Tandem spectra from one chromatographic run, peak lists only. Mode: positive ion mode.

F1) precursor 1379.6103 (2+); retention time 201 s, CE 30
{"peak_list": [[88.112,869],[91.054,154],[119.085,535],[304.221,142],[377.057,52],[649.209,127],[689.241,172],[767.294,194],[768.292,42],[807.324,230],[885.366,999],[886.372,390],[907.347,522],[908.352,414],[909.350,100],[969.317,54]]}

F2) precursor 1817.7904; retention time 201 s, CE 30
{"peak_list": [[74.097,108],[83.049,50],[91.054,341],[119.086,999],[120.089,249],[304.207,148],[571.164,67],[649.213,111],[650.217,64],[651.201,98],[689.240,174],[690.247,246],[691.252,67],[767.287,163],[768.294,225],[769.294,177],[770.301,52],[807.317,126],[808.323,127],[809.330,133],[885.367,444],[886.195,49],[886.371,804],[887.374,663],[888.383,255],[907.349,576],[908.352,166],[959.284,119]]}

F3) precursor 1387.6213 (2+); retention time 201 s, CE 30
{"peak_list": [[85.101,147],[91.054,110],[102.128,999],[103.131,49],[119.085,371],[304.224,140],[430.370,49],[503.456,397],[571.162,40],[649.208,53],[689.246,62],[713.747,53],[767.287,156],[768.286,55],[807.313,133],[885.179,42],[885.365,850],[886.190,40],[886.370,567],[887.381,182]]}

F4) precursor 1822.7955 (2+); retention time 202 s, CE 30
{"peak_list": [[88.112,440],[91.054,65],[119.085,192],[304.209,100],[689.243,83],[767.283,116],[807.312,86],[885.367,679],[886.370,407],[887.363,41],[907.349,999],[908.351,913],[909.358,304],[910.354,79],[965.312,130],[966.308,148],[967.311,185],[968.297,78],[972.469,77]]}

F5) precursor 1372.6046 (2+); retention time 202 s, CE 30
{"peak_list": [[74.096,229],[91.054,191],[98.370,45],[119.086,607],[140.769,44],[186.390,42],[304.200,232],[377.055,54],[571.157,66],[649.208,174],[689.242,253],[713.779,54],[729.281,41],[767.291,248],[768.295,81],[807.315,196],[808.321,63],[885.184,44],[885.370,999],[886.371,826],[887.365,134],[907.346,55],[930.421,59],[931.413,87],[1665.805,48],[2052.605,43],[2098.115,40]]}

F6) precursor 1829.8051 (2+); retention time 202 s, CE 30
{"peak_list": [[85.101,98],[91.054,112],[102.128,956],[119.086,536],[290.871,57],[304.203,266],[402.389,67],[571.169,58],[611.382,55],[649.211,81],[689.240,279],[710.716,93],[767.286,200],[768.290,95],[807.311,81],[808.330,71],[831.605,58],[857.952,63],[885.369,999],[886.371,682],[887.372,90],[907.347,491],[908.344,300],[960.318,58],[986.492,67],[1566.191,63],[1765.828,59],[3618.076,66]]}

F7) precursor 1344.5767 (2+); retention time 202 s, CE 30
{"peak_list": [[91.054,93],[119.086,376],[304.215,77],[571.163,57],[649.213,94],[689.241,109],[767.289,165],[768.288,41],[807.322,113],[808.319,45],[885.368,999],[886.370,349]]}

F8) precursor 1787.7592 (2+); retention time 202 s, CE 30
{"peak_list": [[91.054,130],[119.086,387],[120.089,41],[571.166,57],[649.208,93],[650.214,43],[689.240,120],[690.245,51],[729.277,43],[767.288,228],[768.294,119],[807.320,159],[808.324,93],[885.367,999],[886.371,736],[887.368,40]]}

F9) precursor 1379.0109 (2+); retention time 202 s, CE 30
{"peak_list": [[94.498,52],[95.743,41],[160.027,44],[169.070,45],[241.808,44],[304.189,81],[304.228,107],[314.893,47],[540.733,41],[667.859,48],[710.710,71],[788.993,47],[907.350,999],[908.356,503],[966.319,56],[2600.596,60]]}

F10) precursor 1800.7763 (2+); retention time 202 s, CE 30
{"peak_list": [[126.783,130],[140.676,126],[144.334,147],[152.782,129],[177.252,125],[195.403,142],[297.113,128],[304.197,659],[304.236,224],[342.992,147],[464.099,141],[648.423,141],[675.167,158],[713.685,204],[885.359,999],[907.346,684],[908.346,296],[909.335,180],[937.493,133],[999.602,137],[1210.710,148],[1476.827,150],[1535.234,154],[2654.682,155]]}

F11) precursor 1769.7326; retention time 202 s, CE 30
{"peak_list": [[74.714,227],[81.133,202],[88.498,231],[90.755,226],[90.939,239],[103.032,222],[119.013,257],[119.086,257],[121.830,246],[169.584,259],[304.224,999],[711.150,316],[766.631,249],[886.365,332],[907.344,959],[908.338,360],[1209.647,278],[1327.131,305]]}

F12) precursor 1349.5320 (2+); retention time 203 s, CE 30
{"peak_list": [[304.198,59],[907.349,999],[908.351,413]]}

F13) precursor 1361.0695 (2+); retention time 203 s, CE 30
{"peak_list": [[90.966,126],[201.007,135],[279.552,127],[304.197,590],[304.237,212],[360.422,164],[494.908,140],[710.677,138],[885.366,263],[907.354,999],[908.349,663],[1399.353,163],[1977.452,132]]}

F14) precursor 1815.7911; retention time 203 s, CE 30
{"peak_list": [[84.586,240],[135.588,220],[142.728,244],[152.934,238],[304.195,999],[304.231,352],[359.105,250],[808.065,297],[886.387,316]]}

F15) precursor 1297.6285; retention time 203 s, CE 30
{"peak_list": [[100.987,45],[136.954,46],[146.973,44],[197.102,44],[261.923,46],[304.199,189],[710.641,69],[772.547,41],[780.850,45],[907.352,999]]}

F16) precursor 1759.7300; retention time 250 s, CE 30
{"peak_list": [[415.144,65],[891.355,999],[892.358,955]]}

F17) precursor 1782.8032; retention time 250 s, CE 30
{"peak_list": [[83.049,48],[91.054,298],[119.086,999],[120.089,89],[223.052,73],[226.987,126],[263.083,103],[341.130,94],[395.237,81],[539.172,80],[555.169,54],[633.217,84],[673.241,74],[751.295,79],[752.293,70],[791.319,41],[869.373,951],[870.376,912]]}

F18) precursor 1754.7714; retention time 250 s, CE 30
{"peak_list": [[91.054,362],[119.086,999],[120.089,87],[223.052,84],[226.987,51],[263.083,121],[341.130,100],[395.237,83],[555.169,44],[633.216,76],[673.247,67],[751.295,69],[752.297,57],[869.373,519],[870.376,510]]}

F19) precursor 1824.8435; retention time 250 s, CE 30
{"peak_list": [[88.112,999],[89.115,46],[869.373,52],[870.377,43]]}

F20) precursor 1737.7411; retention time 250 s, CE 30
{"peak_list": [[83.049,46],[91.054,428],[119.086,999],[120.089,89],[223.052,63],[226.987,163],[263.083,93],[341.130,85],[395.237,83],[539.174,75],[633.217,73],[673.250,62],[751.295,95],[752.297,60],[791.325,44],[869.372,770],[870.376,758]]}

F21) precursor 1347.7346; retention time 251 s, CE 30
{"peak_list": [[415.144,40],[891.355,999]]}

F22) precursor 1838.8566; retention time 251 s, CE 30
{"peak_list": [[102.128,999],[103.131,57],[119.086,52],[869.372,96],[870.376,80]]}

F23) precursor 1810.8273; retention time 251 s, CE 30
{"peak_list": [[74.097,999],[75.100,54],[91.054,87],[99.433,47],[99.522,49],[119.086,491],[212.333,48],[248.040,56],[260.210,52],[304.210,300],[622.209,49],[713.787,99],[836.102,63],[869.377,537],[870.379,498],[1497.406,49]]}

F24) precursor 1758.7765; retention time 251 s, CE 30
{"peak_list": [[91.054,343],[92.058,81],[119.086,999],[120.089,359],[223.052,50],[226.986,57],[263.083,128],[264.086,50],[277.160,53],[341.130,85],[342.135,76],[395.236,74],[396.240,81],[540.178,43],[557.178,47],[634.217,88],[635.221,50],[674.247,67],[675.251,61],[752.302,87],[753.301,97],[754.302,65],[792.324,45],[869.374,169],[870.375,603],[871.379,895],[872.382,613],[873.387,172]]}

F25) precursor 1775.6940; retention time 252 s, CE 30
{"peak_list": [[83.753,62],[84.696,52],[197.376,66],[304.189,102],[304.229,153],[329.798,54],[670.702,53],[907.329,999],[908.332,851],[1351.426,70]]}

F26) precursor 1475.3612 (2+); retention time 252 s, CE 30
{"peak_list": [[78.776,326],[86.096,333],[102.739,286],[131.063,355],[304.191,595],[304.228,999],[561.549,358],[663.242,391],[710.756,350],[718.117,378],[749.759,348],[1062.011,332],[1417.388,360],[1567.490,374],[1646.271,358]]}

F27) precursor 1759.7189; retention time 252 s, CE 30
{"peak_list": [[415.143,56],[891.354,999],[892.357,981]]}

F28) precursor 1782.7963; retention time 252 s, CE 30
{"peak_list": [[91.054,309],[119.086,950],[120.089,91],[223.052,63],[226.987,117],[263.083,95],[341.130,96],[395.237,88],[539.174,74],[555.168,46],[633.215,85],[673.248,77],[674.251,41],[751.295,84],[752.297,54],[791.326,50],[869.373,999],[870.376,942]]}

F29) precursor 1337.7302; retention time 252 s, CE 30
{"peak_list": [[304.218,210],[891.353,999],[940.135,42]]}

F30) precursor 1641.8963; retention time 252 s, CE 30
{"peak_list": [[91.054,177],[93.614,127],[101.177,133],[101.847,144],[105.807,140],[119.085,733],[144.050,134],[268.663,148],[304.206,999],[334.044,139],[337.274,645],[339.289,929],[713.792,191],[713.904,162],[869.361,536],[1196.055,160]]}

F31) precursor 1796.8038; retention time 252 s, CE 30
{"peak_list": [[84.375,101],[91.055,210],[119.086,770],[171.148,137],[173.653,137],[304.198,451],[304.232,135],[497.570,119],[505.923,145],[710.745,209],[766.084,128],[869.372,999],[870.378,989]]}

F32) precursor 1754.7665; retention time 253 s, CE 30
{"peak_list": [[91.054,314],[119.086,999],[120.089,81],[223.052,74],[226.987,50],[263.083,127],[277.159,50],[341.130,132],[395.237,110],[539.176,46],[555.173,48],[633.216,112],[634.220,47],[673.248,111],[674.250,51],[751.293,116],[752.299,89],[791.325,54],[792.325,52],[869.373,911],[870.376,892]]}

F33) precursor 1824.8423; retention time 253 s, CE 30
{"peak_list": [[88.112,999],[89.115,44],[869.372,42]]}

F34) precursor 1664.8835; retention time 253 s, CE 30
{"peak_list": [[95.086,154],[120.966,728],[152.501,177],[304.199,788],[304.236,280],[337.275,605],[339.291,851],[340.293,288],[457.232,999],[459.247,736],[460.255,259],[746.702,179],[795.514,830],[796.510,639]]}

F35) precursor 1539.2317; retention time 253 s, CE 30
{"peak_list": [[86.096,248],[98.784,169],[121.960,170],[150.174,160],[185.502,184],[218.640,169],[257.095,212],[304.214,999],[370.181,195],[710.712,224],[767.645,194]]}

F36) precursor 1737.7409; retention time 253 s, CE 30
{"peak_list": [[83.049,56],[91.054,370],[119.086,999],[120.089,90],[223.053,66],[226.987,159],[263.083,95],[341.131,109],[395.237,86],[539.173,98],[555.165,46],[633.220,68],[673.241,62],[751.299,102],[752.300,65],[791.326,53],[869.372,843],[870.375,818]]}

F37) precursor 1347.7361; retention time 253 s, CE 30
{"peak_list": [[891.355,999]]}

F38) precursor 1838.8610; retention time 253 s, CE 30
{"peak_list": [[102.128,999],[103.131,51],[119.086,53],[304.195,45],[869.360,60],[870.372,65]]}

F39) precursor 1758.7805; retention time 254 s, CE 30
{"peak_list": [[91.054,194],[106.841,122],[115.001,134],[119.086,809],[120.089,174],[133.777,134],[304.190,278],[304.229,389],[400.837,133],[471.666,135],[536.374,152],[556.885,166],[870.371,744],[871.385,999],[872.380,562],[893.974,136]]}

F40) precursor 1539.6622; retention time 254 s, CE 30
{"peak_list": [[70.065,351],[79.071,262],[83.396,194],[157.326,228],[189.273,223],[243.946,219],[250.084,280],[257.095,436],[304.218,999],[370.181,343],[574.089,270],[646.324,273],[710.799,238]]}

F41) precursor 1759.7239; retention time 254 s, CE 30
{"peak_list": [[304.224,67],[891.354,999],[892.358,979]]}

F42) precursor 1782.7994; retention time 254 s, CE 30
{"peak_list": [[85.641,69],[89.237,71],[91.054,288],[119.086,862],[184.171,68],[304.228,193],[566.780,86],[614.938,71],[648.214,92],[869.377,992],[870.372,999]]}

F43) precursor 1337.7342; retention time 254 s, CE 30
{"peak_list": [[304.208,104],[891.354,999]]}

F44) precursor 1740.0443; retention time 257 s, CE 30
{"peak_list": [[283.019,999],[304.199,103],[313.271,53],[599.504,47],[621.485,225],[881.514,579]]}

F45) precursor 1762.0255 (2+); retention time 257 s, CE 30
{"peak_list": [[286.990,768],[304.212,142],[903.496,999]]}

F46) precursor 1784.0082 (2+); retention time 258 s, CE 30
{"peak_list": [[78.556,42],[89.448,42],[286.990,999],[304.227,201],[903.499,502],[1167.479,53],[1602.151,52],[1784.021,318],[2429.528,50]]}

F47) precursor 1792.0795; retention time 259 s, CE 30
{"peak_list": [[95.085,42],[283.019,999],[304.209,96],[647.504,162],[648.503,100],[907.527,299],[908.540,329]]}

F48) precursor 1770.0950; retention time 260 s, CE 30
{"peak_list": [[79.054,200],[81.070,231],[83.085,93],[91.054,181],[93.070,88],[95.086,244],[97.102,47],[105.070,88],[109.100,60],[119.085,98],[121.101,74],[123.117,47],[133.101,70],[135.117,49],[149.132,56],[203.180,59],[269.224,43],[304.207,192],[339.289,554],[340.294,158],[387.255,41],[420.259,44],[625.519,999],[626.523,721],[843.332,53],[919.120,42],[1090.324,53],[1353.279,45]]}

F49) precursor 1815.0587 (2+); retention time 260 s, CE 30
{"peak_list": [[283.019,125],[286.990,999],[304.216,89],[305.001,51],[907.519,63],[929.512,461],[930.517,443]]}

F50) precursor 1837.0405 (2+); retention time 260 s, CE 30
{"peak_list": [[286.990,999],[287.995,66],[304.225,47],[305.001,43],[929.517,316],[930.515,248],[1837.053,133]]}

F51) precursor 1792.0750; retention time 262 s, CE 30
{"peak_list": [[283.019,999],[284.022,84],[647.505,153],[648.505,132],[907.530,406],[908.534,434]]}

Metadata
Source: Homo sapiens
Instrument: Thermo Q Exactive HF hybrid Orbitrap
Sample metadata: method: reversed phase C18, positive mode; material: iPSC-derived cardiomyocytes; treatment: fatty acid supplementation; time: 6 days; mass range: highmz; genotype: HADHA mutant
Data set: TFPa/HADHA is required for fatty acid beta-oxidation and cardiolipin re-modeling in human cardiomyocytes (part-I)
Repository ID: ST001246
